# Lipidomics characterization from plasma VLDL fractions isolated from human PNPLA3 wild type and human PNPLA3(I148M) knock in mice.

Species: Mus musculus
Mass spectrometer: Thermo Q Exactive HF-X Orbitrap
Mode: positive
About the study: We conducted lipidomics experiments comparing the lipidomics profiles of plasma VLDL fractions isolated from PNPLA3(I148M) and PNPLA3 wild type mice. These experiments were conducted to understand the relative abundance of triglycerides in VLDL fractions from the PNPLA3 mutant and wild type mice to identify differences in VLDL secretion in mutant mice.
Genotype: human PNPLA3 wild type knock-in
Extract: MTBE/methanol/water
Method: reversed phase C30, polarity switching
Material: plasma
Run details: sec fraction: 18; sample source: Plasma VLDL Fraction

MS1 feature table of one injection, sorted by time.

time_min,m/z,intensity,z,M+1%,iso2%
21.11,270.1424,2.1e5,-,-,-
21.13,226.9514,2.7e5,-,-,-
21.14,277.1280,3.7e5,-,-,-
21.14,392.3134,3.5e5,-,-,-
21.14,363.3104,3.1e5,-,-,-
21.16,315.1775,3.6e5,-,-,-
21.16,271.1764,3.0e5,-,-,-
21.16,307.2490,2.4e5,-,-,-
21.16,241.1294,2.3e5,-,-,-
21.17,549.4868,5.1e5,-,-,-
21.17,212.1880,4.9e5,-,-,-
21.17,409.2547,4.5e5,-,-,-
21.17,207.1239,4.3e5,-,-,-
21.17,229.1992,4.2e5,-,-,-
21.17,331.1124,3.6e5,-,-,-
21.17,364.3419,3.5e5,-,-,-
21.17,211.1805,3.4e5,-,-,-
21.17,279.0932,3.1e5,-,-,-
21.17,283.1870,2.3e5,-,-,-
21.19,339.3451,4.4e5,-,-,-
21.19,270.2425,4.4e5,-,-,-
21.19,288.2531,3.7e5,-,-,-
21.19,231.1591,3.6e5,-,-,-
21.19,319.2841,3.5e5,-,-,-
21.20,339.0514,4.1e5,-,-,-
21.20,277.2384,3.7e5,-,-,-
21.20,617.6346,3.6e5,-,-,-
21.20,603.5332,3.6e5,-,-,-
21.21,483.4087,5.1e5,-,-,-
21.21,333.1881,4.9e5,-,-,-
21.21,224.1756,4.5e5,-,-,-
21.21,265.2386,3.0e5,-,-,-
21.23,719.6501,3.6e5,-,-,-
21.23,201.1597,3.4e5,-,-,-
21.23,309.2277,3.2e5,-,-,-
21.24,679.6353,5.1e5,-,-,-
21.24,263.1249,4.6e5,-,-,-
21.24,301.4890,4.2e5,-,-,-
21.24,388.2534,3.8e5,-,-,-
21.26,393.3203,4.5e5,-,-,-
21.26,350.2977,4.4e5,-,-,-
21.26,259.1400,3.6e5,-,-,-
21.27,290.2336,4.4e5,-,-,-
21.27,425.3648,3.3e5,-,-,-
21.29,993.7814,4.6e5,-,-,-
21.29,527.4347,4.6e5,-,-,-
21.30,785.6715,5.1e5,-,-,-
21.30,212.4389,4.8e5,-,-,-
21.30,752.5221,3.6e5,-,-,-
21.30,505.5094,3.4e5,-,-,-
21.30,241.1294,2.8e5,-,-,-
21.30,571.4617,2.1e5,-,-,-
21.32,359.1674,4.6e5,-,-,-
21.32,272.9696,2.1e5,-,-,-
21.33,241.2022,3.0e5,-,-,-
21.33,283.2128,2.3e5,-,-,-
21.34,257.1243,5.2e5,-,-,-
21.34,301.1618,1.9e5,-,-,-
21.36,922.7338,2.1e5,-,-,-
21.36,216.1593,1.9e5,-,-,-
21.38,241.0956,2.7e5,-,-,-
21.39,989.8621,2.8e5,-,-,-
21.39,390.2979,2.3e5,-,-,-
21.39,276.1191,2.1e5,-,-,-
21.39,329.1933,2.1e5,-,-,-
21.39,726.6115,2.0e5,-,-,-
21.40,310.2350,5.0e5,-,-,-
21.40,265.0907,3.1e5,-,-,-
21.40,739.5728,3.1e5,-,-,-
21.40,409.3120,2.9e5,-,-,-
21.40,269.0646,2.9e5,-,-,-
21.40,638.6276,2.1e5,-,-,-
21.40,331.2091,1.9e5,-,-,-
21.40,686.4399,1.9e5,-,-,-
21.40,266.1964,1.8e5,-,-,-
21.40,469.3933,1.8e5,-,-,-
21.42,1021.8569,3.8e5,-,-,-
21.42,1023.8693,2.6e5,-,-,-
21.42,770.6908,2.0e5,-,-,-
21.42,372.2802,1.5e5,-,-,-
21.42,615.4877,1.5e5,-,-,-
21.42,667.6623,1.4e5,-,-,-
21.43,219.1451,1.9e5,-,-,-
21.43,258.1562,1.5e5,-,-,-
21.45,374.3027,3.9e5,-,-,-
21.45,907.8087,2.6e5,-,-,-
21.45,551.2406,2.5e5,-,-,-
21.45,365.1358,2.4e5,-,-,-
21.45,239.0800,2.3e5,-,-,-
21.45,204.1594,1.9e5,-,-,-
21.45,437.1931,1.9e5,-,-,-
21.45,453.3253,1.8e5,-,-,-
21.45,341.1933,1.8e5,-,-,-
21.45,740.5774,1.5e5,-,-,-
21.45,432.2382,1.5e5,-,-,-
21.45,277.2018,1.4e5,-,-,-
21.45,325.2598,1.4e5,-,-,-
21.45,293.1721,1.3e5,-,-,-
21.46,978.8456,4.9e5,1,58,-
21.46,337.1044,4.3e5,-,-,-
21.46,841.7262,4.1e5,1,63,-
21.46,272.1547,2.9e5,-,-,-
21.46,680.5788,2.8e5,-,-,-
21.46,1002.8490,2.8e5,1,69,-
21.46,799.6506,2.7e5,-,-,-
21.46,939.8201,2.6e5,-,-,-
21.46,415.3031,2.5e5,-,-,-
21.46,230.1240,2.5e5,-,-,-
21.46,237.1332,2.2e5,-,-,-
21.46,919.7712,2.2e5,-,-,-
21.46,647.6275,1.9e5,-,-,-
21.46,249.1707,1.8e5,-,-,-
21.46,255.1449,1.6e5,-,-,-
21.46,301.1261,1.6e5,-,-,-
21.46,444.3235,1.3e5,-,-,-
21.48,959.8398,5.2e5,1,82,-
21.48,709.6136,4.8e5,-,-,-
21.48,995.8410,3.2e5,-,-,-
21.48,207.0852,3.0e5,-,-,-
21.48,340.3323,2.1e5,-,-,-
21.48,457.2771,1.8e5,-,-,-
21.48,452.3581,1.6e5,-,-,-
21.48,207.1492,1.5e5,-,-,-
21.49,929.7581,5.1e5,1,67,-
21.49,267.1567,1.8e5,-,-,-
21.49,483.2718,1.7e5,-,-,-
21.51,215.0790,3.7e5,-,-,-
21.51,276.1067,3.6e5,-,-,-
21.51,1007.8628,3.4e5,-,-,-
21.51,443.1829,3.4e5,-,-,-
21.51,815.7124,3.2e5,1,63,-
21.51,227.1866,2.2e5,-,-,-
21.51,265.1266,1.9e5,-,-,-
21.51,409.1982,1.8e5,-,-,-
21.51,369.2976,1.8e5,-,-,-
21.51,262.0502,1.6e5,-,-,-
21.51,252.1810,1.5e5,-,-,-
21.52,413.2661,4.4e5,-,-,-
21.52,722.5890,4.3e5,-,-,-
21.52,299.1096,3.8e5,-,-,-
21.52,392.3134,3.0e5,-,-,-
21.52,443.3342,2.6e5,-,-,-
21.52,658.5103,2.3e5,-,-,-
21.52,287.1465,2.3e5,-,-,-
21.52,940.8323,2.1e5,-,-,-
21.52,351.3297,2.0e5,-,-,-
21.52,990.8654,1.8e5,-,-,-
21.54,328.2539,4.2e5,-,-,-
21.54,213.1096,3.5e5,-,-,-
21.54,761.6723,2.3e5,-,-,-
21.54,705.5902,2.1e5,-,-,-
21.54,600.4685,2.0e5,-,-,-
21.54,341.1116,1.9e5,-,-,-
21.54,659.6040,1.9e5,-,-,-
21.54,814.7150,1.7e5,-,-,-
21.54,279.1437,1.6e5,-,-,-
21.55,350.2663,3.6e5,-,-,-
21.55,685.4360,3.3e5,-,-,-
21.55,283.2242,2.6e5,-,-,-
21.55,255.0748,2.3e5,-,-,-
21.55,221.1011,2.0e5,-,-,-
21.55,265.2385,1.9e5,-,-,-
21.57,399.3082,4.8e5,-,-,-
21.57,540.4475,3.0e5,-,-,-
21.57,315.1775,2.8e5,-,-,-
21.57,385.2926,2.5e5,-,-,-
21.57,343.2240,2.3e5,-,-,-
21.57,327.1776,1.6e5,-,-,-
21.58,717.7240,2.9e5,-,-,-
21.58,233.0785,2.9e5,-,-,-
21.58,289.1621,2.7e5,-,-,-
21.58,232.1544,2.4e5,-,-,-
21.58,202.1380,2.1e5,-,-,-
21.58,297.1671,1.9e5,-,-,-
21.58,561.5722,1.6e5,-,-,-
21.60,246.1278,4.7e5,-,-,-
21.60,958.8446,4.7e5,-,-,-
21.60,969.8620,4.5e5,-,-,-
21.60,713.6558,3.0e5,-,-,-
21.61,229.1546,4.9e5,-,-,-
21.61,225.9566,4.2e5,-,-,-
21.61,957.8569,4.1e5,-,-,-
21.61,393.3325,4.0e5,-,-,-
21.61,344.2278,3.8e5,-,-,-
21.61,338.2172,2.6e5,-,-,-
21.62,224.9129,5.3e5,-,-,-
21.62,244.1655,4.3e5,-,-,-
21.62,455.3772,4.0e5,-,-,-
21.62,906.7626,3.4e5,-,-,-
21.62,563.5333,3.3e5,-,-,-
21.62,231.1350,2.7e5,-,-,-
21.62,668.6170,2.1e5,-,-,-
21.64,409.2547,4.0e5,-,-,-
21.64,971.8443,3.5e5,-,-,-
21.64,432.2802,2.7e5,-,-,-
21.64,976.8679,2.6e5,-,-,-
21.64,325.1615,2.3e5,-,-,-
21.64,311.1444,2.2e5,-,-,-
21.65,224.9080,4.7e5,-,-,-
21.65,224.1757,4.5e5,-,-,-
21.65,211.1805,3.4e5,-,-,-
21.65,995.8011,3.2e5,-,-,-
21.65,249.1704,3.0e5,-,-,-
21.65,248.1353,2.9e5,-,-,-
21.65,420.3317,2.6e5,-,-,-
21.65,301.4871,2.2e5,-,-,-
21.65,286.2375,2.1e5,-,-,-
21.67,997.8108,5.1e5,-,-,-
21.67,859.7649,4.1e5,-,-,-
21.67,893.8302,4.0e5,-,-,-
21.67,213.0982,3.3e5,-,-,-
21.67,791.6885,3.2e5,-,-,-
21.67,240.1705,2.7e5,-,-,-
21.67,561.5715,2.7e5,-,-,-
21.67,432.2382,1.9e5,-,-,-
21.68,212.9427,4.6e5,-,-,-
21.68,942.8468,3.1e5,-,-,-
21.68,259.1400,2.6e5,-,-,-
21.68,205.0748,2.5e5,-,-,-
21.68,533.5409,2.4e5,-,-,-
21.70,871.7164,3.9e5,-,-,-
21.70,739.5741,3.4e5,-,-,-
21.70,645.6657,2.8e5,-,-,-
21.70,202.1380,2.3e5,-,-,-
21.70,248.1868,2.3e5,-,-,-
21.73,938.8168,3.7e5,-,-,-
21.73,746.6590,3.3e5,-,-,-
21.73,255.0853,2.5e5,-,-,-
21.73,673.6969,2.4e5,-,-,-
21.73,345.1884,2.3e5,-,-,-
21.73,270.1424,2.2e5,-,-,-
21.73,1059.9273,1.7e5,-,-,-
21.73,294.9388,1.5e5,-,-,-
21.74,923.7455,4.7e5,-,-,-
21.74,365.1359,3.1e5,-,-,-
21.74,443.3342,2.8e5,-,-,-
21.74,989.8635,2.7e5,-,-,-
21.74,910.7822,2.3e5,-,-,-
21.74,659.6039,2.3e5,-,-,-
21.74,251.1251,2.2e5,-,-,-
21.74,320.2558,2.1e5,-,-,-
21.74,271.1764,1.5e5,-,-,-
21.76,350.2663,4.2e5,-,-,-
21.76,301.1620,1.7e5,-,-,-
21.76,217.1199,1.5e5,-,-,-
21.79,600.4686,1.7e5,-,-,-
21.80,679.6349,4.5e5,-,-,-
21.80,658.5107,3.0e5,-,-,-
21.80,556.4424,2.9e5,-,-,-
21.80,981.8647,2.2e5,-,-,-
21.80,638.6279,1.5e5,-,-,-
21.80,288.1301,1.3e5,-,-,-
21.82,1004.8650,1.9e5,-,-,-
21.82,313.9961,1.8e5,-,-,-
21.82,212.1758,1.5e5,-,-,-
21.83,940.8327,3.8e5,1,64,-
21.83,934.7913,2.3e5,-,-,-
21.83,323.1825,1.4e5,-,-,-
21.83,343.2457,1.3e5,-,-,-
21.84,895.7731,5.1e5,1,73,-
21.84,980.8609,2.4e5,-,-,-
21.84,279.1438,1.5e5,-,-,-
21.86,914.8179,4.7e5,1,74,-
21.86,961.8552,4.1e5,1,54,-
21.86,942.8491,2.9e5,-,-,-
21.86,675.6588,2.3e5,-,-,-
21.86,469.3932,1.7e5,-,-,-
21.86,240.1080,1.6e5,-,-,-
21.86,257.1361,1.5e5,-,-,-
21.86,264.1810,1.3e5,-,-,-
21.87,235.1301,2.0e5,-,-,-
21.87,744.6743,1.9e5,-,-,-
21.87,321.2642,1.6e5,-,-,-
21.87,207.1492,1.4e5,-,-,-
21.87,322.2720,1.3e5,-,-,-
21.87,335.2189,1.1e5,-,-,-
21.89,376.3186,5.2e5,-,-,-
21.89,413.2661,4.7e5,-,-,-
21.89,685.4362,3.4e5,1,65,-
21.89,869.7576,3.2e5,-,-,-
21.89,283.2243,3.1e5,-,-,-
21.89,870.7599,3.0e5,-,-,-
21.89,761.6709,2.6e5,-,-,-
21.89,246.1203,1.8e5,-,-,-
21.89,646.6691,1.2e5,-,-,-
21.90,717.7239,2.5e5,-,-,-
21.90,935.8407,2.2e5,-,-,-
21.90,222.1347,1.4e5,-,-,-
21.92,243.1565,2.0e5,-,-,-
21.93,212.1758,1.7e5,-,-,-
21.93,217.1197,1.6e5,-,-,-
21.93,311.1829,1.4e5,-,-,-
21.93,240.1453,1.3e5,-,-,-
21.93,524.3678,1.3e5,-,-,-
21.93,211.1692,1.2e5,-,-,-
21.95,415.3030,2.9e5,-,-,-
21.96,381.3404,1.6e5,-,-,-
21.96,787.6898,1.6e5,-,-,-
21.96,258.1561,1.6e5,-,-,-
21.98,390.2978,2.5e5,-,-,-
21.98,283.2128,1.6e5,-,-,-
21.98,263.0815,1.4e5,-,-,-
21.98,600.4690,1.3e5,-,-,-
21.99,365.1923,2.0e5,-,-,-
21.99,335.9781,1.7e5,-,-,-
21.99,440.3136,1.5e5,-,-,-
21.99,240.1529,1.4e5,-,-,-
21.99,213.1709,1.3e5,-,-,-
22.01,1002.8898,3.2e5,-,-,-
22.01,896.7736,2.1e5,-,-,-
22.01,839.7464,2.0e5,-,-,-
22.01,329.1934,1.8e5,-,-,-
22.01,278.2690,1.7e5,-,-,-
22.02,935.8036,5.1e5,1,64,-
22.02,420.3317,1.7e5,-,-,-
22.02,392.2880,1.5e5,-,-,-
22.02,329.1568,1.3e5,-,-,-
22.02,252.1450,1.2e5,-,-,-
22.04,886.8226,3.7e5,-,-,-
22.04,994.0711,1.8e5,-,-,-
22.04,357.1520,1.6e5,-,-,-
22.04,311.1448,1.6e5,-,-,-
22.04,323.1823,1.3e5,-,-,-
22.05,1025.8471,1.9e5,-,-,-
22.05,301.1261,1.6e5,-,-,-
22.07,202.1437,4.1e5,-,-,-
22.07,1027.9060,2.5e5,-,-,-
22.07,457.2771,2.0e5,-,-,-
22.07,226.2032,1.9e5,-,-,-
22.07,343.2241,1.9e5,-,-,-
22.07,372.2801,1.6e5,-,-,-
22.07,277.2021,1.6e5,-,-,-
22.07,226.4542,1.3e5,-,-,-
22.08,227.1865,1.9e5,-,-,-
22.08,224.9100,1.8e5,-,-,-
22.08,321.2642,1.6e5,-,-,-
22.08,325.1981,1.5e5,-,-,-
22.08,341.2295,1.4e5,-,-,-
22.10,936.8438,4.7e5,1,68,-
22.10,313.1166,2.4e5,-,-,-
22.10,701.7291,2.0e5,-,-,-
22.10,221.1012,1.7e5,-,-,-
22.10,241.0695,1.4e5,-,-,-
22.11,933.8594,4.0e5,-,-,-
22.11,219.6994,2.5e5,-,-,-
22.11,577.5143,1.5e5,-,-,-
22.11,272.1856,1.4e5,-,-,-
22.13,1001.8865,3.8e5,-,-,-
22.13,477.4783,1.6e5,-,-,-
22.13,384.3473,1.4e5,-,-,-
22.14,227.1001,3.9e5,-,-,-
22.14,1071.9401,1.9e5,-,-,-
22.14,278.1601,1.7e5,-,-,-
22.16,272.1547,3.1e5,-,-,-
22.16,982.8782,3.0e5,-,-,-
22.16,769.6935,1.5e5,-,-,-
22.17,218.1080,1.9e5,-,-,-
22.17,432.2804,1.7e5,-,-,-
22.17,243.1564,1.5e5,-,-,-
22.17,288.1300,1.2e5,-,-,-
22.19,215.0791,4.2e5,-,-,-
22.19,444.3237,1.9e5,-,-,-
22.19,216.1594,1.4e5,-,-,-
22.20,443.1831,3.6e5,-,-,-
22.20,705.5907,2.0e5,-,-,-
22.20,518.2599,1.8e5,-,-,-
22.20,589.6034,1.8e5,-,-,-
22.20,329.2445,1.4e5,-,-,-
22.20,584.4735,1.3e5,-,-,-
22.22,337.2343,1.8e5,-,-,-
22.22,524.3674,1.5e5,-,-,-
22.23,910.7887,2.1e5,-,-,-
22.23,210.0985,1.7e5,-,-,-
22.23,261.1961,1.5e5,-,-,-
22.23,293.1970,1.4e5,-,-,-
22.25,686.4397,1.9e5,-,-,-
22.25,267.1567,1.9e5,-,-,-
22.25,245.1361,1.5e5,-,-,-
22.25,302.2338,1.4e5,-,-,-
22.26,406.3291,4.6e5,-,-,-
22.26,453.3981,1.9e5,-,-,-
22.26,263.1115,1.5e5,-,-,-
22.28,970.8821,1.7e5,-,-,-
22.28,773.7862,1.6e5,-,-,-
22.28,339.2504,1.2e5,-,-,-
22.29,719.6503,2.2e5,-,-,-
22.29,942.8486,2.0e5,-,-,-
22.29,340.3322,1.9e5,-,-,-
22.29,327.1777,1.5e5,-,-,-
22.29,396.3566,1.5e5,-,-,-
22.29,499.4037,1.2e5,-,-,-
22.29,339.2138,1.1e5,-,-,-
22.31,374.3028,4.5e5,-,-,-
22.31,886.8233,2.7e5,-,-,-
22.31,271.1763,1.8e5,-,-,-
22.31,496.3846,1.7e5,-,-,-
22.31,354.2850,1.6e5,-,-,-
22.32,341.2299,1.5e5,-,-,-
22.34,898.7904,2.4e5,-,-,-
22.34,745.7555,2.2e5,-,-,-
